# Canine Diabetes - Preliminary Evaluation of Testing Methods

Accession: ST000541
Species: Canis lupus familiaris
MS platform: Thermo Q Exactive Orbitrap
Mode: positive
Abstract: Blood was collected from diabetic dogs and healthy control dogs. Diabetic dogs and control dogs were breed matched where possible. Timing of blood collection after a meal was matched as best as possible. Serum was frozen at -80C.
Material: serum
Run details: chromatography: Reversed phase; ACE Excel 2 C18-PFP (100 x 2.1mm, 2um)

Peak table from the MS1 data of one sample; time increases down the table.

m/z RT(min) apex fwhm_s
548.370 14.00 7.5e5 3
549.373 14.01 2.3e5 4
84.064 14.01 4.0e5 2
111.051 14.02 2.3e5 2
81.520 14.02 9.7e5 2
89.008 14.02 6.3e5 2
156.990 14.04 3.4e5 64
81.520 14.04 9.1e5 6
89.008 14.04 5.6e5 2
89.507 14.05 9.9e5 3
85.076 14.05 6.3e5 2
111.038 14.06 4.3e5 1
532.336 14.08 1.9e5 3
85.076 14.09 5.9e5 1
304.153 14.09 2.9e5 4
113.070 14.09 2.9e5 1
91.008 14.09 2.6e5 4
103.086 14.09 1.8e5 1
324.667 14.09 2.0e5 4
111.038 14.09 4.5e5 2
89.507 14.10 1.0e6 1
89.507 14.11 9.8e5 5
89.008 14.12 5.9e5 2
249.184 14.12 4.8e5 2
113.518 14.12 4.2e5 62
366.320 14.12 4.2e5 3
371.276 14.12 2.0e5 3
111.052 14.12 2.6e5 4
349.294 14.12 1.8e5 2
233.189 14.13 1.6e5 2
81.520 14.14 8.1e5 1
89.008 14.14 6.0e5 2
110.990 14.15 2.8e5 13
85.076 14.15 4.5e5 1
81.520 14.16 7.9e5 1
363.219 14.16 3.1e5 3
89.008 14.16 5.4e5 1
91.008 14.17 3.2e5 5
322.294 14.18 5.2e5 3
305.268 14.18 3.1e5 3
